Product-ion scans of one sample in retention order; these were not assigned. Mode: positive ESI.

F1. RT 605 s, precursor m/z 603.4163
145.090   7; 233.176   11; 259.036   6; 261.176   7; 273.114   7; 291.193   7; 327.243   6; 465.046   7; 544.172   8; 573.740   9; 600.377   7; 600.465   8; 601.565   14; 603.417   100

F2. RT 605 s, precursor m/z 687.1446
99.082   4; 115.080   4; 118.096   4; 175.132   4; 215.146   5; 229.046   4; 286.861   6; 291.219   4; 337.095   6; 683.457   6; 683.724   4; 685.154   14; 685.375   6; 685.438   100

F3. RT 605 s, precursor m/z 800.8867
81.032   24; 87.043   63; 203.128   21; 229.142   21; 233.170   28; 296.193   31; 313.194   19; 337.100   20; 409.264   22; 417.244   24; 506.855   21; 711.475   20; 798.899   39; 800.888   100

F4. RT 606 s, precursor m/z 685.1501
87.083   28; 117.089   100; 157.102   30; 198.137   31; 276.841   37; 365.151   30; 484.896   29; 487.826   30; 592.985   37; 636.373   33; 664.473   30; 680.813   30; 682.799   30; 683.447   38

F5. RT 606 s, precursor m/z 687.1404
81.032   8; 117.092   19; 175.131   9; 247.832   12; 287.189   9; 305.876   10; 371.241   13; 516.358   8; 621.398   8; 630.947   13; 667.781   9; 684.454   9; 685.435   100; 687.137   93

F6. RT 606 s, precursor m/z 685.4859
81.029   22; 87.043   27; 117.090   100; 175.130   27; 186.117   22; 200.123   28; 215.144   45; 267.178   46; 383.253   25; 410.293   30; 546.376   24; 667.450   35; 683.822   27; 683.958   31

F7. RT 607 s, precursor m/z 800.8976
87.044   55; 101.096   34; 203.129   36; 226.954   60; 344.233   27; 415.224   27; 744.825   31; 773.186   29; 786.865   37; 787.214   33; 797.907   30; 798.898   55; 799.250   48; 800.889   100

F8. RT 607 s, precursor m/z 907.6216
87.042   14; 101.102   13; 117.095   16; 337.099   17; 365.140   15; 835.514   18; 863.576   21; 864.570   26; 903.125   18; 903.614   29; 904.625   16; 905.401   19; 905.651   30; 907.624   100

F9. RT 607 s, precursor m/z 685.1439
81.030   45; 87.045   26; 100.878   27; 101.098   41; 117.090   100; 157.126   44; 186.122   45; 226.951   32; 244.173   29; 273.188   41; 305.876   52; 306.217   30; 683.450   37; 685.152   46

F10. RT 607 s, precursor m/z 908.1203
135.004   11; 157.122   15; 175.100   8; 186.124   10; 271.149   9; 424.116   8; 438.795   9; 903.143   8; 904.617   17; 905.137   35; 905.631   23; 905.661   26; 906.134   21; 908.120   100

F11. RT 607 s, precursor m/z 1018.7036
87.045   11; 337.106   8; 371.172   6; 563.396   6; 666.774   6; 736.669   7; 860.580   6; 869.994   11; 953.022   6; 1015.105   8; 1015.213   14; 1015.720   26; 1016.225   29; 1018.701   100

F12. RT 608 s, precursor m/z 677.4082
175.136   8; 200.120   5; 337.102   27; 338.103   6; 365.137   100; 366.137   20; 391.015   4; 497.305   4; 534.988   4; 631.407   7; 632.408   5; 652.925   4; 675.448   11; 677.407   65

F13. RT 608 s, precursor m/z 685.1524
81.032   95; 87.043   79; 117.091   77; 175.133   74; 186.123   100; 244.163   71; 267.179   41; 325.216   64; 337.101   51; 367.138   51; 487.319   50; 643.455   48; 683.434   56; 685.160   100

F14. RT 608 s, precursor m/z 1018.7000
87.044   7; 287.167   6; 337.110   9; 547.024   6; 686.444   6; 748.495   9; 852.971   7; 938.149   7; 995.191   13; 1015.212   23; 1015.716   30; 1016.215   12; 1016.734   13; 1018.700   100

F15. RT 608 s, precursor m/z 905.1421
157.124   16; 371.245   12; 587.540   13; 866.086   12; 885.119   16; 886.116   19; 901.594   100; 902.110   73; 902.509   14; 902.612   66; 902.924   13; 903.130   53; 903.640   22; 905.133   24

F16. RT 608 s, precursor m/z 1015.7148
87.046   23; 226.954   23; 313.196   20; 337.114   20; 664.866   22; 810.024   18; 885.121   19; 918.622   21; 994.687   39; 995.706   27; 996.233   22; 996.682   18; 1011.650   21; 1015.707   100

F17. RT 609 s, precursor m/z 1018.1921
145.078   3; 200.119   3; 321.692   3; 399.229   5; 894.104   3; 938.608   4; 989.190   3; 994.681   8; 995.185   5; 1010.421   4; 1015.212   23; 1015.715   22; 1016.208   15; 1018.189   100

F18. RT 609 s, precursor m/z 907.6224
87.044   9; 115.076   10; 157.125   12; 313.193   6; 337.085   6; 863.579   12; 884.612   13; 885.620   7; 900.581   7; 904.147   16; 905.147   18; 905.632   24; 905.713   7; 907.616   100

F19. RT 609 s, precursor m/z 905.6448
87.046   27; 365.136   21; 371.238   21; 878.599   41; 884.609   33; 885.110   45; 901.595   51; 902.106   100; 902.584   82; 902.645   74; 903.112   94; 903.627   68; 903.946   23; 905.649   74

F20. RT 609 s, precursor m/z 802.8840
87.044   26; 229.143   5; 313.199   7; 337.099   9; 447.285   5; 649.421   8; 765.488   6; 787.229   7; 799.237   6; 800.551   26; 800.895   21; 801.224   21; 801.357   5; 802.873   100

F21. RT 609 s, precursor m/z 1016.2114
87.042   46; 157.107   21; 197.110   25; 201.121   21; 287.183   21; 505.352   22; 802.542   19; 930.620   21; 965.092   18; 994.672   26; 995.193   46; 995.686   25; 996.192   28; 1016.212   100

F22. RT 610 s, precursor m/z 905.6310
226.955   15; 308.770   16; 337.108   22; 429.274   19; 761.918   16; 885.108   21; 885.597   19; 901.607   66; 902.102   100; 902.620   80; 903.116   40; 903.594   33; 903.649   29; 904.104   19

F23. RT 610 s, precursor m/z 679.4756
81.031   7; 99.082   11; 175.134   8; 215.148   6; 244.169   8; 337.106   72; 338.109   13; 365.136   100; 366.141   19; 367.173   5; 495.270   5; 631.405   9; 677.354   6; 677.407   50

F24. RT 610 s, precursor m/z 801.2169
87.043   37; 157.125   22; 199.112   14; 203.125   20; 286.860   15; 319.211   17; 475.292   14; 484.993   14; 521.680   14; 735.442   17; 766.703   14; 799.231   14; 799.538   42; 801.225   100

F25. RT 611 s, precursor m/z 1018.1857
87.047   6; 101.098   2; 117.092   3; 319.216   3; 429.281   3; 995.184   6; 1013.721   2; 1015.202   21; 1015.561   3; 1015.702   24; 1016.022   3; 1016.205   24; 1016.297   3; 1018.185   100

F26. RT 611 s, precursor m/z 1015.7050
87.046   68; 99.083   23; 175.129   18; 337.104   15; 341.194   11; 365.120   14; 930.642   12; 993.085   10; 994.677   31; 995.185   13; 996.165   10; 1011.162   10; 1013.231   10; 1015.708   100

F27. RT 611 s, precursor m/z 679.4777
81.028   7; 87.046   6; 117.091   12; 267.172   5; 331.226   8; 337.104   69; 338.109   6; 365.135   100; 366.140   18; 367.145   5; 631.385   6; 663.460   5; 676.457   6; 677.404   45

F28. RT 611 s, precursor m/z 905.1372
99.082   17; 837.805   14; 863.556   16; 878.592   15; 884.604   17; 885.055   21; 885.674   15; 901.602   100; 902.088   96; 902.601   75; 903.123   48; 903.562   15; 903.628   72; 905.138   95

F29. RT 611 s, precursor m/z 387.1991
80.946   5; 90.978   7; 161.073   5; 197.099   5; 201.054   5; 202.160   6; 225.122   7; 252.967   5; 283.144   13; 339.346   6; 341.197   17; 385.253   38; 385.287   14; 387.201   100

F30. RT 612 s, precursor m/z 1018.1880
87.043   17; 184.887   3; 203.127   4; 319.217   3; 994.695   6; 995.182   7; 995.685   6; 1014.887   3; 1015.205   23; 1015.616   4; 1015.709   26; 1016.202   24; 1016.635   3; 1018.182   100

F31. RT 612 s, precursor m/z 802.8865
81.031   22; 99.078   7; 233.179   14; 299.148   7; 342.190   7; 503.308   7; 687.145   7; 787.221   10; 799.574   11; 800.023   8; 800.554   37; 800.882   42; 801.244   16; 802.876   100

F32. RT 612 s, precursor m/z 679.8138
81.030   6; 87.045   6; 175.137   4; 186.125   5; 233.177   4; 337.045   4; 337.104   55; 338.111   5; 365.056   4; 365.135   100; 366.140   23; 631.400   6; 677.406   33; 677.466   6

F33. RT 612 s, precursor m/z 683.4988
81.030   54; 87.044   86; 117.090   78; 175.131   40; 200.125   48; 215.146   52; 229.144   43; 233.176   60; 337.107   84; 338.111   36; 365.133   100; 366.138   83; 367.144   40; 679.466   47

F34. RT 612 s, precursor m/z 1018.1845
87.044   16; 203.136   3; 533.321   2; 965.656   2; 967.664   2; 994.689   4; 995.178   2; 995.677   3; 1013.721   2; 1015.215   18; 1015.705   31; 1016.123   2; 1016.217   21; 1018.188   100

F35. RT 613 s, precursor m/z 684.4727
81.030   60; 87.044   100; 117.089   75; 175.134   30; 186.121   23; 203.128   52; 229.145   27; 267.176   31; 273.181   30; 321.195   23; 366.146   23; 487.328   27; 680.728   28; 684.472   62

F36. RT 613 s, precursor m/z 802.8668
81.030   12; 87.043   14; 117.091   13; 233.177   10; 399.285   10; 521.671   7; 787.197   10; 799.528   9; 800.224   8; 800.537   28; 800.881   26; 801.024   9; 801.229   32; 802.874   100

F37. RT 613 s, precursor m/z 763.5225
101.071   100; 337.099   9; 365.127   9; 385.278   6; 421.236   7; 428.287   4; 506.693   4; 698.337   5; 760.148   4; 760.182   4; 760.564   5; 760.884   4; 761.866   11; 763.512   15

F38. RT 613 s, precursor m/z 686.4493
81.031   5; 87.044   12; 117.092   8; 175.132   6; 186.126   5; 200.123   5; 203.128   3; 229.142   6; 233.174   5; 257.158   3; 683.508   3; 684.468   15; 684.803   16; 686.449   100

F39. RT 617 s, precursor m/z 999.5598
337.047   2; 337.063   2; 337.107   100; 338.109   18; 339.114   3; 685.437   15; 686.439   7; 687.451   2

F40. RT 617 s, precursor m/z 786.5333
80.949   9; 123.090   35; 124.089   100; 125.074   10; 273.186   10; 763.004   9; 782.844   17; 783.176   15; 783.531   24; 783.867   21; 784.195   11; 784.219   13; 784.871   9; 786.540   39

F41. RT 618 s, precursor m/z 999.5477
337.104   100; 338.111   19; 685.436   12; 686.440   7; 999.559   3

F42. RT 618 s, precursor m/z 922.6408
87.044   24; 257.140   18; 306.887   15; 554.374   15; 685.429   45; 686.384   16; 918.617   26; 918.669   20; 918.982   45; 919.299   26; 919.633   100; 919.982   31; 920.640   27; 920.682   33

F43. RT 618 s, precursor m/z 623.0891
99.084   22; 206.125   21; 207.143   24; 235.059   21; 419.090   29; 508.306   22; 573.340   23; 619.365   41; 619.413   37; 620.372   37; 621.362   36; 621.425   46; 621.485   33; 623.090   100

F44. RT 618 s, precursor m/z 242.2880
90.976   5; 107.968   3; 116.974   5; 119.082   4; 161.985   4; 172.976   3; 179.981   4; 197.996   3; 210.864   2; 242.286   100

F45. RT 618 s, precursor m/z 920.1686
87.044   35; 101.069   38; 186.126   43; 685.432   53; 789.995   44; 860.272   37; 916.623   49; 916.992   56; 917.317   45; 917.616   40; 917.670   44; 917.983   53; 918.311   96; 920.160   100

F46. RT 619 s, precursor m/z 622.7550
81.034   10; 117.086   9; 216.924   24; 264.186   16; 452.966   16; 573.373   21; 574.354   18; 619.226   11; 619.366   100; 619.462   14; 620.365   42; 620.413   12; 620.455   21; 622.757   76

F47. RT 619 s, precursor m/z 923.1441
87.042   11; 677.975   12; 685.433   18; 789.996   17; 918.592   11; 918.952   20; 919.332   24; 919.662   12; 919.984   13; 920.172   16; 920.680   23; 921.166   13; 921.600   18; 923.138   100

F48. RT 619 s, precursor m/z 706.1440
87.042   17; 90.977   12; 200.122   9; 243.170   8; 278.926   8; 337.109   14; 365.134   100; 366.141   18; 686.781   8; 687.138   17; 703.016   9; 704.178   8; 704.471   36; 706.148   50

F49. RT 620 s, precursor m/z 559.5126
87.042   9; 90.978   5; 203.126   3; 272.250   4; 422.012   4; 428.270   4; 457.279   7; 494.929   4; 515.330   3; 541.686   4; 557.362   3; 557.442   4; 557.526   3; 559.519   100

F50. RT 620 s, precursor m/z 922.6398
215.164   11; 257.136   11; 365.139   13; 789.999   16; 876.601   19; 918.273   14; 918.641   23; 918.960   33; 919.044   12; 919.291   29; 919.647   30; 920.165   31; 920.256   12; 922.634   100

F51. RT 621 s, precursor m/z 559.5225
87.049   5; 141.046   3; 170.969   3; 173.081   4; 226.950   6; 305.040   4; 429.280   3; 507.358   3; 515.323   11; 556.395   5; 556.965   4; 557.193   3; 557.398   4; 559.517   100

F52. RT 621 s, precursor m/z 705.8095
87.045   22; 117.093   16; 258.163   10; 316.205   10; 365.093   13; 365.139   93; 366.139   36; 390.977   9; 686.100   9; 702.496   13; 703.523   9; 703.789   10; 704.166   18; 705.806   100

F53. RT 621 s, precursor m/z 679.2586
337.104   57; 338.113   10; 365.136   100; 366.139   14; 495.270   17; 551.338   10; 607.402   10; 608.405   9; 631.400   10; 663.460   25; 664.467   14; 675.957   9; 676.446   7; 677.407   35

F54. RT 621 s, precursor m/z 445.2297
148.069   8; 158.964   9; 177.022   8; 244.031   12; 248.061   11; 253.137   10; 315.087   9; 339.327   11; 350.797   9; 389.179   19; 390.158   14; 399.241   8; 443.289   33; 443.332   100

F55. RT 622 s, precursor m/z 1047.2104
87.045   18; 158.963   9; 337.100   11; 721.796   8; 823.113   8; 875.369   10; 1018.692   9; 1038.754   8; 1043.663   9; 1044.245   14; 1044.721   16; 1045.141   9; 1045.255   20; 1047.211   100

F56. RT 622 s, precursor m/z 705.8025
87.044   11; 99.077   5; 117.090   9; 200.121   12; 229.145   6; 235.164   6; 337.107   9; 365.138   59; 366.139   19; 702.455   6; 702.493   8; 703.808   18; 704.151   24; 705.806   100

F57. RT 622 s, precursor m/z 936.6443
157.120   8; 185.885   9; 621.413   8; 913.658   9; 914.129   20; 918.291   7; 932.137   22; 932.638   25; 932.970   11; 933.288   14; 933.638   8; 934.161   25; 934.660   25; 936.632   100

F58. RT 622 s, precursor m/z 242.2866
85.100   10; 107.964   5; 116.957   5; 116.970   4; 135.039   6; 175.027   5; 195.025   5; 242.283   100

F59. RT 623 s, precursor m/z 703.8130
81.030   28; 87.043   23; 175.133   18; 229.141   13; 248.176   14; 351.230   15; 365.134   100; 366.136   13; 619.659   13; 686.819   13; 700.490   20; 701.393   15; 701.472   20; 702.154   16

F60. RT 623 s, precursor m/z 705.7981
81.031   10; 87.043   16; 117.089   12; 175.133   13; 186.127   6; 200.122   8; 233.171   7; 337.106   5; 365.137   54; 686.469   7; 690.455   6; 703.820   20; 704.143   23; 705.800   100

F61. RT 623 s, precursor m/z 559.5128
191.031   2; 226.952   5; 301.223   2; 315.097   2; 357.168   2; 359.193   2; 407.461   2; 489.231   2; 509.890   2; 515.312   6; 516.326   3; 556.356   2; 556.876   2; 559.517   100

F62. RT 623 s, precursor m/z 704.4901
81.031   16; 87.045   50; 88.048   17; 117.090   15; 200.123   24; 316.207   21; 337.109   19; 365.135   100; 366.136   24; 603.416   17; 690.444   17; 702.166   16; 702.503   16; 704.483   61

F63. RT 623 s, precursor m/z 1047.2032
87.043   8; 115.073   3; 203.126   4; 229.142   3; 776.527   3; 959.659   4; 980.017   5; 996.156   3; 1023.692   7; 1024.192   6; 1044.223   21; 1044.726   13; 1045.244   13; 1047.201   100

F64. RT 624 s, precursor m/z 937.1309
87.043   9; 117.009   6; 157.124   21; 273.098   12; 430.897   9; 879.915   9; 902.641   7; 933.156   8; 933.641   7; 934.161   33; 934.673   27; 935.025   10; 935.166   19; 937.138   100

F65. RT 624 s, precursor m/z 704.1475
81.033   41; 87.046   100; 101.094   23; 117.090   37; 200.122   18; 258.167   23; 267.174   24; 295.857   24; 365.085   20; 365.137   100; 371.241   25; 690.467   31; 701.484   24; 704.148   99

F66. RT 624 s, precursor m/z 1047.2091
87.044   21; 175.139   6; 226.945   5; 298.684   4; 313.192   7; 359.201   4; 705.814   7; 1023.687   5; 1024.216   10; 1024.709   7; 1044.220   20; 1044.723   30; 1045.231   17; 1047.198   100

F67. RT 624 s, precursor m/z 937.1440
101.059   5; 337.103   7; 377.279   8; 429.283   6; 559.511   6; 686.440   7; 891.588   5; 913.657   12; 915.089   6; 933.302   8; 934.658   31; 935.176   14; 935.624   9; 937.135   100

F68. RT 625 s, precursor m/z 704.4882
81.035   24; 87.043   46; 117.092   12; 200.120   17; 215.150   12; 229.146   12; 258.165   18; 337.110   13; 365.137   100; 366.140   11; 690.450   11; 699.838   10; 701.475   10; 704.486   68

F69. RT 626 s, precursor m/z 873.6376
87.043   7; 165.119   4; 186.128   3; 226.956   5; 258.163   5; 337.108   4; 559.518   100; 560.521   45; 561.520   5; 706.161   4; 775.621   4; 870.100   11; 870.624   3; 870.971   4

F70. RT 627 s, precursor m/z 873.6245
200.123   4; 272.216   3; 287.698   3; 337.099   5; 455.310   4; 559.450   4; 559.518   100; 560.520   40; 561.518   7; 821.885   4; 844.072   5; 870.132   4; 870.602   5; 871.097   4

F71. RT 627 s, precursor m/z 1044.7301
87.044   47; 115.077   11; 261.168   12; 319.219   10; 559.516   28; 811.024   11; 1023.695   17; 1024.210   25; 1024.688   14; 1025.198   28; 1041.639   11; 1041.756   14; 1042.760   23; 1044.726   100

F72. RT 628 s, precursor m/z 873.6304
302.714   4; 337.104   6; 559.410   3; 559.516   100; 560.523   24; 561.523   6; 629.461   3; 737.788   3; 821.552   4; 849.572   5; 851.111   3; 870.078   5; 870.611   5; 871.135   5

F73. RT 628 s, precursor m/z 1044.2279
87.044   46; 261.172   11; 299.146   10; 367.149   10; 559.511   10; 960.668   12; 971.032   12; 1023.705   72; 1024.206   29; 1024.697   28; 1040.692   11; 1041.740   14; 1042.220   10; 1044.223   100

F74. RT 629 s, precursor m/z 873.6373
87.044   5; 99.081   6; 218.918   5; 365.219   8; 559.515   100; 560.519   42; 750.507   5; 785.555   6; 822.205   5; 829.912   5; 850.085   12; 850.576   9; 870.106   6; 870.631   6

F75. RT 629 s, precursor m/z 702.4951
81.029   34; 87.044   100; 117.094   48; 186.121   26; 233.175   25; 257.159   20; 287.188   27; 315.207   22; 365.136   38; 690.444   19; 698.952   49; 699.466   55; 699.977   53; 702.504   20

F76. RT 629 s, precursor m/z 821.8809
87.043   34; 99.083   11; 122.854   9; 261.162   10; 559.512   19; 595.912   9; 650.424   8; 786.521   10; 800.698   12; 806.194   11; 818.909   10; 819.903   25; 820.228   27; 821.881   100

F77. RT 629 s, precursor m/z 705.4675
81.030   9; 87.043   14; 117.090   9; 175.134   7; 186.125   12; 200.122   5; 215.146   7; 258.163   6; 302.206   7; 316.204   4; 365.135   33; 366.135   9; 703.816   25; 705.466   100

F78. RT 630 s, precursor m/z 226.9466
90.977   100; 117.980   11; 119.973   7; 127.963   4; 158.964   35; 159.998   4; 161.967   13; 179.984   6; 184.963   4

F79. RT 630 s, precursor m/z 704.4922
81.029   40; 87.044   64; 117.090   39; 157.112   22; 186.125   47; 203.130   23; 258.162   20; 267.182   17; 295.855   17; 305.874   20; 365.135   86; 545.364   17; 643.449   17; 704.488   100

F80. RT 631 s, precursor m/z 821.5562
87.045   26; 409.261   8; 802.865   10; 806.875   8; 818.236   18; 818.570   24; 818.965   8; 819.074   8; 819.271   13; 819.472   8; 819.537   12; 819.592   10; 819.900   38; 821.556   100

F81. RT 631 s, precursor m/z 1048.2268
87.043   5; 117.093   4; 1023.686   5; 1024.203   10; 1024.721   6; 1025.206   6; 1044.166   4; 1044.227   14; 1044.722   14; 1045.231   8; 1045.744   10; 1046.239   8; 1046.701   100; 1048.220   59

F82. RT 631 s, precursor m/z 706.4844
81.031   5; 87.044   7; 117.091   10; 175.130   4; 215.145   5; 287.186   3; 365.137   22; 366.135   5; 703.820   6; 704.158   11; 704.482   13; 704.821   7; 704.973   4; 706.487   100

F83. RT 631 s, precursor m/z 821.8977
87.043   23; 200.124   10; 316.208   7; 706.829   8; 764.521   7; 765.501   7; 788.052   7; 806.884   12; 818.583   20; 818.918   11; 819.580   8; 819.901   20; 820.233   47; 821.888   100

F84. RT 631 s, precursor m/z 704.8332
87.044   53; 117.090   35; 145.087   17; 175.132   17; 200.119   18; 215.147   20; 244.169   13; 247.832   13; 295.863   13; 365.136   100; 475.278   20; 702.146   15; 702.500   15; 704.836   44

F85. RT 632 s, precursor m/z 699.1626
87.045   100; 117.091   39; 175.134   66; 203.132   57; 226.953   75; 229.145   53; 244.175   67; 261.172   37; 496.326   35; 559.513   52; 656.955   34; 679.463   39; 695.981   44; 696.459   51

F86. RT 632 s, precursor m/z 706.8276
87.044   12; 117.091   11; 175.137   7; 229.145   6; 313.200   7; 365.136   42; 366.138   7; 703.819   9; 704.154   20; 704.485   22; 704.825   11; 704.972   11; 705.151   12; 706.820   100

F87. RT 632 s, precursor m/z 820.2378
87.042   23; 117.085   22; 173.122   21; 203.126   24; 261.170   22; 457.280   26; 787.039   20; 790.077   23; 816.069   45; 816.567   84; 817.046   32; 817.573   20; 818.581   58; 820.230   100

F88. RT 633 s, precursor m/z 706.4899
117.093   5; 175.136   7; 215.147   8; 247.831   5; 325.227   5; 365.138   34; 366.147   6; 371.240   5; 703.825   9; 704.157   8; 704.485   13; 704.845   8; 704.961   5; 706.487   100

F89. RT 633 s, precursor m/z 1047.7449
87.045   31; 117.089   28; 430.901   20; 475.271   19; 1023.709   30; 1024.195   43; 1025.208   21; 1044.027   25; 1044.198   22; 1044.270   23; 1044.741   90; 1045.248   100; 1045.483   21; 1045.764   46

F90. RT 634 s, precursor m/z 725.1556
291.224   5; 337.109   9; 345.229   6; 591.027   6; 685.356   5; 685.441   100; 686.439   46; 687.445   11; 706.474   5; 721.485   9; 722.497   7; 723.456   6; 723.504   9; 725.158   45

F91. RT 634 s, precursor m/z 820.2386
117.091   23; 157.125   37; 200.124   44; 315.193   35; 598.797   20; 634.925   20; 707.474   33; 738.646   21; 786.029   28; 816.066   41; 816.564   72; 817.073   23; 818.565   46; 820.236   100

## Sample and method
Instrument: maXis
Run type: blank
Study: Danone fermentation study
Tags: fecal, fermentation, fermented foods
